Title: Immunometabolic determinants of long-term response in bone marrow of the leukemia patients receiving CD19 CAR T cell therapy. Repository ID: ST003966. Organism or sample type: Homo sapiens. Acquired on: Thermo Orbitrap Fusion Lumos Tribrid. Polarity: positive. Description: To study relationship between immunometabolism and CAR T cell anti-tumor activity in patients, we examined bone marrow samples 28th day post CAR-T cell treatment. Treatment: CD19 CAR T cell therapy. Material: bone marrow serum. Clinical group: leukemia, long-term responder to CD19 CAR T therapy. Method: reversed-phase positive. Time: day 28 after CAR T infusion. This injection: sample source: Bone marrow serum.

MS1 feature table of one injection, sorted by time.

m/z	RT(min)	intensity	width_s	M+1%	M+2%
103.9555	12.25	6.8e5	88	-	-
111.0202	12.26	5.4e6	12	-	-
178.2875	12.26	2.3e6	3	-	-
725.5221	12.26	7.9e5	4	67	-
495.2653	12.26	7.7e5	9	-	-
928.2672	12.26	6.8e5	6	-	-
659.4822	12.27	1.4e6	4	65	-
681.9969	12.27	8.4e5	3	-	-
637.4687	12.28	1.2e6	4	87	-
615.4560	12.29	1.4e6	4	63	-
593.4424	12.29	1.4e6	5	89	-
430.3802	12.31	2.5e6	6	34	-
571.4291	12.31	1.8e6	3	55	-
429.3728	12.31	1.6e6	5	-	-
549.4160	12.32	1.6e6	3	63	-
599.4650	12.32	1.3e6	12	-	-
527.4029	12.32	1.3e6	3	52	-
579.4982	12.32	1.2e6	7	48	-
505.3898	12.35	1.1e6	3	44	-
178.2900	12.36	1.7e6	8	-	-
321.3153	12.40	8.5e5	3	-	-
111.0916	12.40	2.9e6	3	-	-
334.2225	12.49	1.0e6	77	-	-
582.5935	12.56	1.1e6	8	-	-
282.2792	12.56	8.2e5	9	-	-
559.5171	12.57	1.6e6	12	43	-
1055.2970	12.57	1.3e6	33	-	-
847.8669	12.57	8.2e5	28	-	-
1057.2951	12.57	7.8e5	33	-	-
178.2884	12.59	2.4e6	3	-	-
350.2174	12.59	8.1e5	43	-	-
123.0804	12.60	5.5e6	25	-	-
1054.2961	12.62	1.0e6	32	-	-
1056.2955	12.64	1.0e6	38	-	-
967.5970	12.65	2.1e6	4	66	-
484.3025	12.65	1.3e6	3	66	-
450.2699	12.65	6.8e5	27	-	-
111.0916	12.66	1.5e6	3	-	-
266.1386	12.69	1.1e6	27	-	-
390.2124	12.69	9.2e5	31	-	-
295.1524	12.69	8.0e5	39	-	-
123.0804	12.70	6.6e6	18	-	-
178.2877	12.70	2.8e6	6	-	-
169.0859	12.70	2.1e6	28	-	-
353.1572	12.70	1.8e6	26	-	-
274.1650	12.70	1.7e6	33	-	-
601.4803	12.70	1.6e6	8	-	-
378.2122	12.70	1.5e6	34	-	-
139.0753	12.70	1.5e6	32	-	-
348.2017	12.70	1.5e6	26	-	-
121.1011	12.70	1.4e6	41	-	-
846.8634	12.70	1.3e6	30	-	-
445.1776	12.70	1.3e6	16	27	-
304.1758	12.70	1.3e6	20	-	-
309.1312	12.70	1.2e6	33	-	-
411.1993	12.70	1.2e6	24	-	-
339.1415	12.70	1.1e6	24	-	-
119.0855	12.70	1.0e6	21	-	-
534.3274	12.70	1.0e6	10	-	-
179.1067	12.70	9.9e5	32	-	-
455.2255	12.70	9.7e5	25	-	-
409.1836	12.70	9.7e5	21	-	-
267.1590	12.70	8.6e5	19	-	-
617.4756	12.70	8.5e5	11	-	-
379.1730	12.70	8.2e5	25	-	-
439.1941	12.70	8.1e5	17	-	-
575.4646	12.70	7.5e5	3	-	-
495.2569	12.70	7.4e5	11	-	-
469.2408	12.70	7.3e5	25	-	-
386.2174	12.70	6.9e5	76	-	-
346.1860	12.70	6.9e5	26	-	-
122.0963	12.70	6.2e6	2	-	-
1296.3624	12.70	2.2e6	25	78	53
1294.3628	12.70	1.5e6	27	-	-
647.5225	12.70	1.1e6	6	-	-
193.1223	12.70	7.9e5	19	-	-
800.3440	12.70	7.9e5	6	-	-
325.2007	12.70	7.7e5	27	-	-
139.1117	12.70	7.1e5	38	-	-
425.2151	12.71	1.2e6	42	-	-
294.1338	12.71	1.1e6	24	-	-
818.8322	12.71	1.1e6	27	65	-
453.2097	12.71	9.8e5	17	-	-
383.1678	12.71	9.8e5	25	-	-
603.4958	12.71	9.6e5	9	-	-
1148.3242	12.71	9.4e5	17	-	-
801.8054	12.71	9.3e5	22	-	-
115.0753	12.71	7.7e5	34	-	-
413.2155	12.71	7.6e5	25	-	-
600.4686	12.71	7.3e5	11	-	-
167.1067	12.71	7.0e5	29	-	-
325.1260	12.71	6.8e5	23	-	-
195.1379	12.71	6.8e5	25	-	-
370.3549	12.72	2.3e6	13	-	-
295.1156	12.72	1.4e6	25	-	-
183.1017	12.72	9.1e5	20	-	-
341.1574	12.72	8.8e5	18	-	-
124.0757	12.73	3.1e6	38	-	-
290.1602	12.73	1.8e6	25	-	-
334.1862	12.73	1.4e6	21	-	-
404.2281	12.73	1.1e6	37	-	-
437.2149	12.73	9.2e5	31	-	-
355.1732	12.73	8.3e5	26	-	-
376.1965	12.73	7.6e5	20	-	-
511.2512	12.73	7.6e5	25	-	-
165.0910	12.73	7.2e5	25	-	-
453.2465	12.73	7.1e5	27	-	-
467.2253	12.73	7.0e5	24	-	-
1295.3633	12.74	1.9e6	20	-	-
137.0961	12.74	1.7e6	40	-	-
397.1835	12.74	1.2e6	25	-	-
1147.3272	12.74	8.3e5	20	-	-
587.3089	12.74	7.5e5	2	-	-
313.1636	12.74	7.2e5	24	-	-
1220.3447	12.74	6.8e5	21	101	-
377.1666	12.75	1.4e6	42	-	-
155.1067	12.75	7.3e5	17	-	-
228.1960	12.76	7.0e5	27	-	-
1146.3259	12.77	8.3e5	10	-	-
397.2206	12.78	7.9e5	26	-	-
439.2305	12.79	1.2e6	40	-	-
423.1993	12.79	8.4e5	27	-	-
337.1625	12.80	1.1e6	41	-	-
369.1887	12.80	1.0e6	27	-	-
285.0945	12.80	7.1e5	28	-	-
395.1677	12.82	8.3e5	27	-	-
367.2098	12.83	7.8e5	27	-	-
1072.3077	12.84	8.5e5	19	-	-
114.0913	12.85	8.9e5	52	-	-
122.0964	12.86	5.1e6	3	-	-
323.1467	12.86	1.8e6	41	-	-
381.1885	12.86	1.8e6	41	-	-
423.2361	12.86	7.6e5	29	-	-
367.1728	12.86	1.5e6	35	-	-
441.2097	12.86	9.0e5	29	-	-
325.1628	12.87	1.1e6	22	-	-
758.2215	12.87	1.1e6	15	-	-
1073.3086	12.87	9.2e5	11	92	69
497.2725	12.87	9.1e5	27	-	-
744.5539	12.87	8.7e5	10	52	-
279.1204	12.87	8.4e5	36	-	-
399.1995	12.87	7.7e5	31	-	-
481.2408	12.87	7.1e5	25	-	-
407.2045	12.87	6.9e5	18	-	-
351.1781	12.88	1.3e6	44	-	-
311.1471	12.88	1.3e6	27	-	-
790.5370	12.88	8.5e5	6	-	-
178.2876	12.89	2.8e6	4	-	-
130.1590	12.89	2.7e6	8	-	-
483.2566	12.90	7.8e5	26	-	-
385.1837	12.90	6.8e5	33	-	-
202.2165	12.91	4.2e6	8	-	-
768.5534	12.91	1.3e6	11	-	-
724.5279	12.91	1.0e6	14	-	-
832.5834	12.91	9.9e5	11	-	-
409.2203	12.91	9.6e5	19	-	-
831.5707	12.91	9.3e5	8	-	-
759.2227	12.91	7.7e5	15	-	-
834.5984	12.91	7.2e5	8	-	-
130.1590	12.92	3.0e6	3	-	-
173.2013	12.92	1.4e6	8	-	-
339.1786	12.92	8.3e5	27	-	-
441.2465	12.92	7.4e5	24	-	-
701.5597	12.93	1.2e6	10	-	-
704.5788	12.93	1.2e6	8	-	-
213.1133	12.93	9.4e5	9	-	-
118.1226	12.93	8.8e5	7	-	-
138.0913	12.94	3.7e6	7	-	-
145.1699	12.94	2.4e6	8	-	-
757.5574	12.94	2.2e6	11	-	-
222.1491	12.94	1.6e6	4	-	-
423.1792	12.94	1.6e6	2	-	-
830.5668	12.94	1.5e6	9	-	-
226.9518	12.94	1.5e6	5	-	-
186.2217	12.94	1.3e6	6	-	-
128.1433	12.94	1.2e6	9	-	-
308.1860	12.94	1.1e6	4	-	-
730.5383	12.94	1.1e6	8	-	-
686.3795	12.94	1.0e6	6	-	-
764.5227	12.94	8.4e5	7	-	-
238.1439	12.94	8.1e5	9	-	-
766.5339	12.94	7.3e5	9	-	-
872.5385	12.94	7.0e5	5	-	-
178.1227	12.94	6.8e5	7	-	-
194.1176	12.95	6.5e6	3	-	-
804.5513	12.95	5.9e6	10	58	-
760.5813	12.95	4.9e6	10	36	-
518.3220	12.95	4.3e6	5	34	-
786.5992	12.95	3.2e6	11	-	-
250.1439	12.95	3.1e6	3	-	-
180.1021	12.95	2.9e6	3	-	-
490.2803	12.95	2.9e6	2	-	-
234.1490	12.95	2.7e6	2	-	-
165.1135	12.95	2.1e6	5	-	-
524.3710	12.95	2.0e6	11	40	-
220.1334	12.95	1.7e6	11	-	-
272.1500	12.95	1.6e6	2	-	-
810.5940	12.95	1.5e6	7	-	-
828.5515	12.95	1.3e6	10	50	-
522.3556	12.95	1.3e6	11	42	-
152.1070	12.95	9.0e5	2	-	-
425.2519	12.95	8.1e5	26	-	-
208.1333	12.95	7.8e5	4	-	-
204.1383	12.95	7.3e5	2	-	-
166.0975	12.95	6.9e5	47	-	-
703.5751	12.96	2.6e6	11	-	-
224.1283	12.96	2.0e6	2	-	-
152.0706	12.96	1.3e6	6	-	-
230.1399	12.96	7.9e5	9	-	-
127.9673	12.98	5.9e6	2	-	-
439.8203	12.98	2.7e6	5	-	-
120.0255	12.98	2.2e6	7	-	-
146.9546	12.98	1.9e6	3	-	-
297.8791	12.98	1.7e6	5	-	-
190.9782	12.99	6.4e6	5	-	-
132.5312	12.99	5.7e6	6	-	-
309.9005	12.99	5.5e6	4	-	-
147.9519	12.99	5.2e6	4	-	-
181.0146	12.99	4.1e6	3	-	-
178.2903	12.99	3.9e6	5	-	-
178.2873	12.99	3.4e6	9	-	-
102.0103	12.99	3.3e6	6	-	-
126.9674	12.99	3.2e6	5	-	-
482.8432	12.99	2.9e6	6	-	-
411.8255	12.99	2.9e6	5	-	-
443.8122	12.99	2.8e6	3	-	-
146.9884	12.99	2.6e6	3	-	-
118.0280	12.99	2.6e6	3	-	-
119.9571	12.99	2.4e6	7	-	-
149.9516	12.99	2.0e6	5	-	-
142.9805	12.99	1.8e6	6	-	-
119.9752	12.99	1.7e6	4	-	-
633.7681	12.99	1.7e6	5	-	-
414.8193	13.00	6.6e6	6	-	-
441.8160	13.00	6.2e6	5	-	-
117.9797	13.00	6.1e6	3	-	-
494.7123	13.00	5.0e6	8	80	-
251.8605	13.00	4.5e6	5	-	-
187.9809	13.00	4.4e6	5	-	-
442.8140	13.00	4.4e6	6	-	-
481.8448	13.00	4.1e6	5	-	-
630.7738	13.00	3.9e6	4	-	-
590.7448	13.00	3.7e6	6	-	-
482.2127	13.00	3.6e6	7	-	-
109.5152	13.00	3.4e6	6	-	-
739.6746	13.00	3.3e6	5	-	-
462.3299	13.00	3.3e6	2	-	-
101.9644	13.00	3.2e6	4	-	-
182.0225	13.00	2.9e6	3	-	-
226.0122	13.00	2.7e6	5	-	-
515.7467	13.00	2.6e6	5	-	-
589.7468	13.00	2.5e6	3	-	-
416.8158	13.00	2.2e6	5	-	-
102.9542	13.00	2.2e6	5	-	-
185.9964	13.00	2.2e6	6	-	-
483.2122	13.00	2.2e6	8	-	-
336.9075	13.00	1.9e6	5	-	-
128.9629	13.00	1.9e6	4	-	-
132.0349	13.00	1.8e6	3	-	-
493.7136	13.00	1.8e6	8	-	-
313.8925	13.00	1.6e6	3	-	-
103.9298	13.00	8.2e5	3	-	-
312.8938	13.01	6.5e6	6	-	-
664.6751	13.01	5.9e6	6	-	-
665.6729	13.01	5.7e6	6	-	-
562.7497	13.01	5.5e6	5	-	-
184.0017	13.01	4.7e6	5	-	-
667.6692	13.01	4.2e6	4	57	-
494.2130	13.01	4.0e6	6	-	-
125.9623	13.01	4.0e6	6	-	-
516.7443	13.01	3.9e6	5	-	-
561.7518	13.01	3.7e6	4	-	-
663.6769	13.01	3.3e6	6	-	-
372.7942	13.01	3.3e6	3	-	-
306.9171	13.01	2.8e6	5	-	-
124.9643	13.01	2.5e6	5	-	-
483.8407	13.01	2.4e6	6	-	-
270.8691	13.01	1.8e6	5	-	-
141.9798	13.01	1.6e6	4	-	-
118.9775	13.01	1.4e6	5	-	-
103.0102	13.01	1.2e6	5	-	-
374.7909	13.01	1.0e6	5	-	-
296.8808	13.02	6.2e6	5	-	-
134.9725	13.02	6.0e6	6	-	-
517.7420	13.02	4.1e6	5	-	-
133.9746	13.02	3.8e6	6	-	-
563.7479	13.02	3.7e6	7	-	-
252.8581	13.02	3.6e6	5	-	-
106.5201	13.02	2.5e6	6	-	-
307.9149	13.02	2.2e6	7	-	-
120.9649	13.02	2.1e6	5	-	-
813.6033	13.02	2.1e6	6	-	-
135.9701	13.02	2.0e6	6	-	-
264.8927	13.02	1.7e6	6	-	-
126.9700	13.02	1.5e6	6	-	-
118.5272	13.02	1.2e6	6	-	-
666.6714	13.03	4.6e6	6	-	-
440.8181	13.03	4.0e6	5	-	-
415.8172	13.03	3.7e6	7	-	-
631.7720	13.03	3.5e6	6	-	-
632.7696	13.03	3.4e6	4	-	-
337.9071	13.03	3.1e6	6	-	-
111.0262	13.03	2.5e6	7	-	-
107.0190	13.03	2.4e6	6	-	-
385.8263	13.03	2.0e6	4	-	-
156.9807	13.03	1.9e6	5	-	-
112.5179	13.04	6.4e6	6	-	-
152.0705	13.04	2.2e6	3	-	-
422.5737	13.04	1.5e6	6	-	-
591.7428	13.05	2.6e6	6	-	-
305.9195	13.05	2.0e6	7	-	-
258.9372	13.05	1.8e6	5	-	-
100.5157	13.05	1.6e6	6	-	-
157.9845	13.05	1.6e6	7	-	-
110.0087	13.05	1.4e6	6	-	-
138.0914	13.05	1.1e6	9	-	-
482.7124	13.06	3.9e6	7	-	-
787.6044	13.06	2.3e6	3	-	-
419.7484	13.06	1.2e6	9	-	-
123.0403	13.07	3.2e6	4	-	-
151.0352	13.07	2.9e6	6	-	-
149.0962	13.07	2.7e6	4	-	-
299.9639	13.07	1.9e6	5	-	-
111.0145	13.07	1.4e6	3	-	-
388.5619	13.08	2.0e6	4	66	-
409.0755	13.08	1.6e6	4	-	-
408.2482	13.08	1.3e6	6	-	-
410.0733	13.08	1.0e6	6	-	-
186.9761	13.08	9.6e5	3	-	-
328.5942	13.08	3.7e6	7	60	-
401.2641	13.08	2.8e6	4	62	-
423.5729	13.08	2.6e6	5	56	-
403.0593	13.08	2.4e6	6	75	-
402.0604	13.08	2.1e6	4	-	-
420.2483	13.08	1.7e6	4	-	-
396.2187	13.08	1.0e6	7	-	-
701.1880	13.09	4.3e6	7	-	-
348.1093	13.09	4.1e6	5	-	-
411.2637	13.09	2.0e6	8	-	-
379.7426	13.09	1.4e6	7	-	-
318.1913	13.09	9.9e5	4	-	-
124.0758	13.09	9.9e5	4	-	-
337.1670	13.09	7.7e5	7	-	-
164.9901	13.09	6.8e5	4	-	-
327.5961	13.10	3.6e6	5	-	-
318.1599	13.10	3.4e6	3	45	-
317.6600	13.10	3.2e6	7	-	-
423.0731	13.10	2.6e6	5	-	-
299.1437	13.10	1.6e6	8	-	-
423.8432	13.10	1.5e6	5	-	-
403.4827	13.10	1.5e6	6	65	-
319.1091	13.10	1.4e6	7	-	-
315.9414	13.10	1.3e6	5	-	-
121.0233	13.10	1.1e6	5	-	-
181.9884	13.10	9.9e5	7	-	-
707.8793	13.10	8.4e5	3	-	-
275.9119	13.10	7.7e5	3	-	-
240.0997	13.11	2.4e6	9	-	-
627.2237	13.11	2.1e6	6	87	-
292.9255	13.11	1.6e6	4	-	-
394.0730	13.11	1.5e6	3	-	-
319.6086	13.11	1.3e6	5	-	-
288.1606	13.12	6.3e6	7	25	-
339.6220	13.12	4.4e6	5	37	-
328.0955	13.12	3.8e6	8	-	-
667.9145	13.12	3.3e6	6	65	-
369.1746	13.12	2.8e6	7	75	-
655.9140	13.12	2.3e6	7	84	-
479.3328	13.12	1.9e6	10	-	-
273.9171	13.12	1.8e6	5	-	-
393.5737	13.12	1.7e6	5	-	-
700.1902	13.12	1.4e6	7	-	-
339.1228	13.12	1.4e6	6	-	-
552.9259	13.12	1.1e6	6	-	-
485.2274	13.12	1.1e6	3	-	-
594.2837	13.12	1.1e6	5	-	-
307.1501	13.13	5.6e6	8	29	-
314.0300	13.13	4.0e6	7	-	-
398.7618	13.13	3.6e6	6	-	-
368.8414	13.13	2.2e6	5	-	-
139.0179	13.13	2.2e6	7	-	-
318.6096	13.13	2.0e6	4	-	-
526.2998	13.13	1.8e6	8	44	-
543.2731	13.13	1.1e6	5	-	-
423.7695	13.13	1.1e6	6	-	-
371.2648	13.13	1.0e6	4	-	-
407.7483	13.13	9.7e5	7	-	-
109.5216	13.13	9.3e5	8	-	-
329.5929	13.13	8.8e5	7	-	-
683.2157	13.13	8.5e5	5	-	-
288.6407	13.13	8.4e5	7	-	-
300.1434	13.13	7.5e5	6	-	-
403.1498	13.13	7.2e5	4	-	-
269.6437	13.13	7.2e5	3	-	-
276.6523	13.14	5.1e6	8	35	-
552.7591	13.14	5.0e6	7	-	-
580.2920	13.14	4.6e6	7	29	-
515.8148	13.14	4.5e6	6	37	-
410.7621	13.14	3.2e6	6	19	-
277.1326	13.14	2.6e6	8	29	-
